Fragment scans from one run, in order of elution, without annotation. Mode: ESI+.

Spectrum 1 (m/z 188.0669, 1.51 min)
[170.067 62];[165.968 65];[163.938 27];[159.086 26];[144.081 100];[141.952 17];[118.069 53]

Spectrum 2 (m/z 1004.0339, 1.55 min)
[947.017 5];[944.991 38];[944.171 4];[943.999 100];[923.492 3];[790.990 3];[678.991 3];[667.380 3];[621.903 4];[596.042 6];[535.439 5];[528.894 4];[325.187 3];[183.089 4]

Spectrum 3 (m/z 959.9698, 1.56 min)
[959.960 100];[958.007 88];[955.780 5];[843.484 14];[825.967 20];[789.949 11];[789.321 17];[685.949 11];[679.049 15];[676.978 28];[673.458 17];[643.226 24];[545.970 16];[520.932 18];[512.919 26];[427.933 23];[238.958 9]

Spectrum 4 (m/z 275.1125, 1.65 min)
[275.110 100];[259.178 16];[257.250 17];[236.025 13];[229.998 24];[177.164 5]

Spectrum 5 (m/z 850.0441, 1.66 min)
[850.045 41];[810.000 4];[809.010 21];[807.997 100];[693.978 5];[675.989 9];[655.990 3];[563.963 6];[495.957 4];[431.958 3];[338.944 3];[299.926 4];[248.919 7];[245.945 5];[238.966 3];[236.954 5];[234.961 4];[227.922 4]

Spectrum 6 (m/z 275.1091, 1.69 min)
[275.110 100];[273.258 13];[258.138 9];[257.250 27]

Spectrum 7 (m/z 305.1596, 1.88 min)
[305.209 23];[305.157 100]

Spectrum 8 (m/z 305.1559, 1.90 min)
[305.160 100];[281.016 13];[262.087 14];[164.001 14];[137.055 11]

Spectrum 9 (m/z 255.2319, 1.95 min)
[255.234 65];[238.219 21];[237.224 100];[237.184 20];[219.215 52];[205.173 23];[181.166 49];[181.076 18];[149.134 31];[139.077 27];[138.065 20];[137.137 18];[135.113 23];[123.116 27];[122.098 20];[116.079 21];[113.097 21];[96.089 19]

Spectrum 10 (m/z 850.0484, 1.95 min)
[850.043 36];[808.995 14];[808.001 100];[779.350 3];[675.982 20];[655.983 9];[635.975 3];[621.333 4];[583.983 8];[543.962 5];[432.941 3];[344.922 3];[319.944 4];[319.931 3];[288.956 3];[245.943 4];[240.154 4];[228.914 4]

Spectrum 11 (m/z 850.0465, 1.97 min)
[850.041 39];[808.995 15];[808.003 100];[675.985 17];[655.983 6];[583.976 6];[564.949 4];[543.972 6];[471.963 7];[451.983 3];[440.007 4];[431.944 4];[324.929 4];[309.931 4];[299.923 4];[249.890 4];[248.970 3];[165.939 4]

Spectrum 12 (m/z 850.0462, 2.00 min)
[850.046 54];[809.013 23];[807.999 100];[675.979 7];[635.981 4];[583.962 5];[563.967 7];[543.953 8];[523.962 4];[501.008 4];[451.964 5];[431.951 6];[411.939 4];[328.969 5];[322.935 4];[319.934 5];[299.924 9];[298.923 5]

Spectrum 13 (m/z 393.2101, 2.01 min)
[393.213 100];[375.158 14];[371.181 10];[371.137 11];[366.985 4];[347.195 9];[329.180 8];[306.123 7];[285.157 5];[271.032 14];[263.113 11];[244.990 10];[180.052 10];[150.023 11]

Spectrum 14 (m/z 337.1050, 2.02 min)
[337.100 100];[335.192 9];[335.106 6];[321.175 4];[321.141 8];[313.213 7];[183.061 9];[179.064 8];[137.058 9];[95.086 12]

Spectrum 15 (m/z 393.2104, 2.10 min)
[391.150 21];[364.212 27];[354.184 33];[347.207 41];[337.201 18];[311.252 23];[305.071 27];[255.125 37];[182.085 35];[149.026 100]

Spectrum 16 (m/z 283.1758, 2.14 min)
[281.203 37];[281.173 32];[266.271 26];[261.248 31];[247.243 23];[243.239 61];[241.208 22];[225.216 23];[199.203 35];[183.082 30];[177.107 81];[167.149 37];[161.135 31];[133.089 33];[121.099 22];[111.084 39];[97.058 34];[89.058 100]

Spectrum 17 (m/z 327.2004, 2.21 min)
[327.205 100];[325.154 10];[311.168 15];[311.021 4];[308.256 12];[285.276 11];[283.164 18];[275.199 9];[269.035 8];[241.075 13];[239.153 10];[149.067 16];[133.086 12];[117.021 15];[114.133 16];[89.057 13]

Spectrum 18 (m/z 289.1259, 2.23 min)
[289.124 100];[271.222 18];[270.144 9];[254.137 12];[252.166 20];[227.060 3];[161.060 14];[149.089 9];[115.068 14]

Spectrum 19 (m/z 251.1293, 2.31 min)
[251.130 100];[222.168 12];[209.004 15];[194.095 16];[95.087 25]

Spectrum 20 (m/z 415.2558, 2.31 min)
[413.154 29];[407.213 22];[390.178 38];[375.185 37];[372.228 26];[371.215 21];[356.186 15];[349.187 38];[284.157 38];[239.154 55];[232.061 30];[229.192 18];[227.049 35];[221.133 36];[178.116 34];[177.112 100];[89.059 26];[80.870 13]

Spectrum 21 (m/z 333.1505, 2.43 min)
[333.155 100];[331.180 6];[315.129 6];[273.245 5];[216.126 12];[213.013 6];[206.124 8];[175.085 6];[149.061 10];[148.873 2];[122.030 7]

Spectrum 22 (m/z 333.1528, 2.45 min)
[333.152 100];[329.212 8];[317.209 2];[312.199 5];[293.172 4];[182.053 4];[149.061 10]

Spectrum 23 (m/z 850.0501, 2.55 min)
[850.039 26];[809.996 10];[809.006 21];[807.999 100];[675.976 8];[567.422 3];[553.065 3];[545.971 3];[543.963 6];[431.946 3];[424.823 4];[341.935 3];[340.925 3];[327.091 4];[288.005 4];[248.920 3];[236.963 5];[234.959 3]

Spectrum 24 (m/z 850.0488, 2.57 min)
[850.043 40];[810.023 5];[809.006 21];[808.002 100];[696.001 4];[675.980 13];[563.969 9];[543.961 10];[411.938 5];[349.091 4];[338.926 5];[299.931 5];[250.874 4];[248.916 8];[245.933 7];[222.974 4];[216.957 5];[155.003 4]

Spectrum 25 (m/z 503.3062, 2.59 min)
[455.127 47];[455.043 32];[437.232 38];[340.197 31];[329.172 47];[311.201 36];[291.173 27];[283.164 83];[281.131 48];[263.962 27];[229.931 45];[195.125 46];[181.050 32];[177.111 86];[143.076 64];[133.087 89];[103.044 56];[89.056 100]

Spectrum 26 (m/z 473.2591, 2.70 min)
[456.249 23];[429.250 20];[401.241 34];[339.216 28];[324.178 22];[309.193 26];[279.143 21];[236.124 25];[235.127 21];[207.120 20];[196.118 24];[177.112 90];[175.102 27];[169.133 32];[167.068 21];[133.085 100];[133.060 28];[89.056 23]

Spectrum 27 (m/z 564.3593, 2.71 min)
[564.360 100];[562.259 10];[561.302 9];[548.328 16];[547.343 21];[532.170 13];[503.334 10];[463.109 11];[462.312 9];[341.097 9];[329.150 9];[222.153 17];[221.145 10];[178.099 11];[167.074 13];[133.084 23];[131.064 11];[89.061 23]

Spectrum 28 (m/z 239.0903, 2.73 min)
[239.091 100];[223.210 6];[223.172 4];[220.113 17];[192.104 14];[120.085 11]

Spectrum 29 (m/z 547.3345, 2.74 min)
[547.339 100];[545.186 30];[505.183 12];[436.218 12];[399.146 16];[353.218 12];[323.164 14];[297.165 15];[285.177 13];[284.183 11];[255.170 11];[232.158 11];[221.141 18];[207.070 14];[178.123 10];[175.100 17];[167.067 13];[133.083 18]

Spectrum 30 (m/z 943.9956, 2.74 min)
[943.993 100];[929.369 10];[899.407 10];[703.180 8];[606.277 8];[566.937 7];[547.981 8];[505.110 7];[494.112 11];[475.141 8];[467.116 8];[435.107 8];[399.210 7];[369.115 8];[321.023 8];[319.211 7];[245.078 8];[162.105 11]

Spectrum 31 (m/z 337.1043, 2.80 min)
[337.109 100];[335.149 13];[329.199 14];[311.208 3];[310.035 10];[291.068 13];[279.132 13];[272.123 14];[259.151 12];[257.146 12];[249.129 17];[239.084 14];[237.073 5];[229.056 18];[218.150 14];[210.975 20];[181.055 3];[159.078 23]

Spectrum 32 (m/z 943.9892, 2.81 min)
[943.993 100];[705.273 5];[659.252 5];[629.232 7];[605.215 4];[602.003 9];[569.202 7];[548.224 14];[546.037 4];[528.894 6];[505.075 10];[465.226 4];[353.196 5];[319.094 10];[312.140 5];[280.169 8];[254.011 6];[209.023 7]

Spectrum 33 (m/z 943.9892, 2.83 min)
[943.993 100];[861.203 10];[795.242 7];[657.972 8];[608.268 12];[589.116 7];[575.194 6];[564.193 6];[509.039 7];[499.206 15];[480.141 7];[444.032 9];[373.102 8];[351.017 9];[313.071 6];[307.009 12];[161.107 7];[136.077 9]

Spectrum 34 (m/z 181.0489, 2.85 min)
[181.045 100];[172.062 12];[171.067 16];[162.133 14];[159.960 8];[97.966 8];[82.039 16]

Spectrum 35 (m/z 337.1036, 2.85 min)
[337.106 100];[335.247 12];[335.167 8];[335.150 7];[333.222 9];[329.197 12];[319.146 12];[313.903 9];[311.194 5];[307.159 5];[252.071 11];[249.115 7];[220.101 7];[206.119 12];[194.114 9];[170.997 10];[97.066 12];[87.096 13]

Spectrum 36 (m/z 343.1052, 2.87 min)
[343.106 28];[341.188 11];[341.154 10];[325.093 19];[297.150 9];[283.148 11];[265.142 8];[259.065 12];[249.117 11];[236.112 9];[233.069 8];[213.156 22];[182.053 20];[181.050 100];[173.081 12];[168.135 10];[165.086 17];[113.094 10]

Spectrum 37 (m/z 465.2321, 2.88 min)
[465.233 100];[463.249 14];[430.255 13];[419.211 12];[337.115 13];[328.057 14];[313.208 10];[303.065 21];[296.080 10];[281.145 11];[263.134 13];[249.077 12];[231.121 15];[225.075 12];[219.057 14];[209.082 22];[188.080 15];[133.051 13]

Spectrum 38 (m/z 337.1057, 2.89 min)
[337.105 100];[335.218 29];[335.176 15];[335.149 12];[331.214 19];[311.192 17];[301.203 16];[295.196 10];[294.156 20];[211.137 9];[198.040 13];[157.081 27];[143.113 19]

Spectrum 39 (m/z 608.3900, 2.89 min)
[608.387 100];[606.296 9];[605.461 5];[592.368 14];[591.364 32];[547.328 6];[482.244 6];[467.186 6];[443.166 10];[361.138 8];[353.102 6];[350.165 5];[307.191 6];[295.154 6];[293.067 14];[205.071 8];[192.046 10];[89.062 8]

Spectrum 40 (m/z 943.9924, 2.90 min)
[943.992 100];[927.231 8];[895.035 9];[686.984 10];[684.119 9];[662.267 6];[601.144 8];[537.252 6];[525.298 5];[495.070 6];[449.175 6];[409.964 7];[408.204 8];[386.476 9];[359.005 10];[345.166 6];[267.106 13];[211.095 10]

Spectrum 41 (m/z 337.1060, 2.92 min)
[337.108 100];[335.188 20];[321.139 12];[296.204 9];[279.217 11];[232.132 19];[228.029 9];[203.144 13];[189.046 17];[187.106 11];[185.159 12];[184.164 13];[178.020 10];[177.113 10];[173.082 18];[169.092 12];[166.089 9];[133.090 20]

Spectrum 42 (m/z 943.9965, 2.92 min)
[943.996 100];[912.278 6];[909.264 6];[832.295 8];[825.559 8];[810.325 5];[595.417 7];[578.202 8];[572.787 7];[503.131 6];[484.170 7];[459.269 6];[406.187 8];[399.062 8];[395.146 6];[345.032 9];[309.211 10];[155.033 10]

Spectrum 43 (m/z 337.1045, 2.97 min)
[337.102 100];[335.068 10];[334.945 10];[329.186 13];[299.196 8];[295.111 15];[294.186 10];[233.075 14];[221.041 16];[209.155 14];[177.115 22];[169.034 15];[151.090 17];[91.054 12]

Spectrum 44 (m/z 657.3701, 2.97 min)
[657.373 100];[655.447 3];[623.312 3];[603.213 3];[595.299 3];[417.181 2];[414.206 2];[348.256 3];[331.110 3];[329.204 3];[321.210 5];[297.093 3];[247.043 4];[181.058 3];[175.096 3];[167.069 4];[95.047 5];[93.062 3]

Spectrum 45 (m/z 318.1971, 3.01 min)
[316.172 12];[301.224 14];[299.189 16];[289.087 10];[283.168 10];[265.168 14];[229.146 14];[221.141 21];[219.119 13];[181.120 11];[177.111 56];[164.098 13];[153.147 23];[134.089 12];[133.085 100];[124.079 15];[90.066 16];[89.059 36]

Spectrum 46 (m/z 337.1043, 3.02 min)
[337.104 100];[321.209 11];[319.172 16];[313.144 9];[296.126 8];[295.188 9];[277.097 9];[257.173 10];[247.151 8];[237.115 8];[233.068 9];[207.055 9];[199.201 7];[147.068 14];[139.112 8];[133.086 10];[103.042 9];[89.058 20]

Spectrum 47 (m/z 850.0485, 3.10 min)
[850.057 23];[810.008 3];[809.006 20];[807.997 100];[676.980 4];[675.985 18];[553.017 4];[545.944 4];[543.955 4];[479.999 4];[467.179 3];[359.941 4];[320.977 3];[319.111 3];[259.931 4];[236.963 5];[184.968 3];[97.066 4]

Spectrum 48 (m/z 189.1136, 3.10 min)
[189.112 100];[171.103 20];[126.100 19];[125.057 19]

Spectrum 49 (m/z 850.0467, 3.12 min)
[850.046 28];[808.996 18];[808.007 100];[675.988 16];[583.975 4];[563.968 4];[543.966 16];[523.958 7];[451.952 7];[445.193 4];[369.939 4];[339.938 4];[319.940 6];[299.928 7];[258.998 5];[236.956 4];[206.994 6];[173.986 4]

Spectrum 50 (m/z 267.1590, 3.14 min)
[267.156 100];[250.145 17];[249.150 30];[247.089 12];[245.068 12];[245.039 13];[238.181 16];[225.112 14];[221.159 18];[217.067 15];[204.262 4];[191.105 8];[167.142 21];[161.137 20];[93.067 15]

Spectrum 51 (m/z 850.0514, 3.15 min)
[850.042 55];[809.006 23];[808.004 100];[693.966 6];[676.985 6];[675.971 13];[583.975 16];[564.958 6];[563.984 9];[543.961 6];[469.008 6];[431.168 7];[359.935 12];[319.924 8];[263.151 6];[229.935 10];[225.955 7];[177.019 5]

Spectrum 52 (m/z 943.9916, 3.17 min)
[943.994 100];[810.750 6];[778.413 6];[680.963 5];[579.049 8];[545.186 9];[514.240 5];[510.029 6];[483.154 5];[420.752 5];[366.226 8];[331.135 11];[305.134 8];[299.125 11];[292.004 11];[289.038 6];[260.117 10];[245.154 7]

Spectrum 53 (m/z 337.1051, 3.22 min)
[337.104 100];[335.177 25];[300.069 8];[297.175 7];[181.116 2]

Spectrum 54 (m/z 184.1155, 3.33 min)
[184.115 100];[180.110 21];[179.961 28];[179.107 24];[179.033 29];[178.981 33];[177.952 37];[161.104 53];[159.973 51];[156.137 81];[143.991 23];[123.081 30];[109.099 16];[98.984 24];[97.969 50];[85.101 34]

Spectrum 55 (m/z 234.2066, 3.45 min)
[234.209 100];[211.942 2];[204.942 1];[193.961 2];[186.185 9];[174.056 3];[166.097 2]

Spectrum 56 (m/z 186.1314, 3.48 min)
[186.130 100];[182.122 6];[169.091 13];[167.144 12];[167.097 14];[164.116 16];[163.114 11];[163.003 16];[153.054 10];[139.114 21];[124.084 19];[103.056 10]

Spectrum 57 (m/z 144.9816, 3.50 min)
[144.979 100];[131.961 16];[121.969 31];[104.008 11];[103.955 8];[100.073 18]

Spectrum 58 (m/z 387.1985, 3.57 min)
[387.201 100];[385.261 11];[359.251 9];[359.162 9];[353.233 11];[349.085 8];[327.236 9];[323.110 11];[303.234 8];[303.168 8];[277.970 8];[271.176 7];[239.066 8];[192.916 6];[162.066 10]

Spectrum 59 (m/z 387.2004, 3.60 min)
[387.197 100];[385.235 18];[385.142 15];[378.221 22];[353.134 18];[351.211 13];[341.183 17];[341.138 22];[288.170 30];[273.055 11];[243.140 14];[223.113 17];[211.136 12];[175.030 16];[163.170 6]

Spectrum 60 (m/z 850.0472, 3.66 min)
[850.044 41];[809.018 20];[808.006 100];[686.151 4];[677.003 4];[675.965 10];[655.974 5];[563.974 5];[543.972 9];[431.953 4];[411.946 4];[369.206 4];[339.186 5];[259.933 5];[255.926 6];[248.925 4];[245.938 5];[227.936 4]

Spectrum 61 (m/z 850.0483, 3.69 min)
[850.042 29];[810.002 5];[809.003 21];[807.995 100];[675.997 7];[655.972 8];[635.971 4];[583.962 4];[462.012 5];[454.959 4];[437.243 4];[409.948 4];[373.138 4];[350.992 4];[319.935 10];[299.918 8];[236.962 6];[227.935 4]

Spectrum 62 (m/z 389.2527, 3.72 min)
[389.257 100];[387.247 13];[387.194 24];[359.185 7];[354.214 9];[342.088 5];[331.201 9];[307.128 16];[303.184 14];[287.129 12];[279.157 7];[247.074 15];[210.129 14];[208.080 18];[149.022 18];[146.108 16];[109.062 16]

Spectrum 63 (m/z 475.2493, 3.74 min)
[475.256 100];[473.233 17];[416.126 10];[409.247 10];[402.257 13];[288.126 10];[225.111 13];[223.076 13];[222.145 9];[221.139 13];[219.052 13];[211.075 9];[208.107 15];[182.072 9];[175.095 24];[158.102 11];[134.100 10];[133.085 30]

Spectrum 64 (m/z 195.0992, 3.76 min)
[195.102 100];[160.913 8];[151.111 21];[138.076 36]

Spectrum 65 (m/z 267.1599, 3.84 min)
[251.178 33];[248.124 21];[233.120 100];[231.146 70];[209.156 38];[144.138 51];[95.086 62]

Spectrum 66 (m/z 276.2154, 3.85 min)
[276.219 100];[257.214 13];[242.213 11];[228.189 7];[220.143 11];[185.057 13];[157.124 15];[148.987 19];[109.099 14];[87.045 11]

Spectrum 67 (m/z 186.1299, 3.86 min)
[186.128 56];[182.126 12];[163.115 100];[145.104 28];[144.969 5];[143.089 24];[112.086 16]

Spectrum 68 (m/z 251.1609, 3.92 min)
[251.163 100];[175.132 19]

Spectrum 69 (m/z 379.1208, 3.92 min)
[379.122 100];[377.278 8];[377.187 6];[362.205 8];[358.186 8];[333.205 5];[321.225 12];[320.119 8];[319.229 10];[316.028 4];[311.198 13];[299.187 10];[293.183 3];[210.874 10];[209.156 14];[205.043 4];[156.110 10];[143.109 11]

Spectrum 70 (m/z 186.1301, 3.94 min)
[186.129 100];[181.124 44];[164.120 15];[163.117 10];[145.106 30];[107.054 15];[97.991 14];[93.027 12];[86.095 16]

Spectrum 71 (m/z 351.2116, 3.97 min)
[351.208 100];[349.186 16];[335.184 29];[333.296 14];[333.196 15];[327.162 16];[305.211 27];[295.123 24];[293.142 12];[293.082 20];[285.173 17];[281.134 30];[181.086 18]

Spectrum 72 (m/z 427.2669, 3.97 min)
[427.271 100];[425.282 15];[425.204 8];[407.238 12];[387.155 6];[367.237 7];[335.184 8];[329.177 5];[284.100 6];[275.102 4];[269.182 7];[258.100 7];[253.139 6];[221.138 12];[196.087 11];[166.942 10];[141.098 12];[85.028 10]

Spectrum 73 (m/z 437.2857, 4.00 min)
[435.292 61];[434.221 52];[419.063 77];[418.035 48];[417.246 38];[377.213 51];[349.156 49];[330.187 37];[315.181 38];[300.175 45];[292.203 69];[244.075 49];[239.153 46];[202.998 100];[143.107 73];[140.150 76];[130.976 60];[115.073 66]

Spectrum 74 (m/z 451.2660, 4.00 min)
[451.263 100];[449.237 64];[431.277 28];[397.245 14];[391.193 17];[370.184 16];[369.237 16];[349.199 31];[335.182 32];[319.154 25];[318.202 20];[306.170 32];[251.087 21];[249.098 20];[246.035 23];[177.020 38];[175.106 24];[127.076 34]

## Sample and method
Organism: Homo sapiens
Mass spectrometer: maXis
Preparation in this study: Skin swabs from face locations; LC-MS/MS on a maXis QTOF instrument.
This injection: material: facial skin swab; treatment: Colgate facial cleanser; time: day 14, 0 hours after use
Data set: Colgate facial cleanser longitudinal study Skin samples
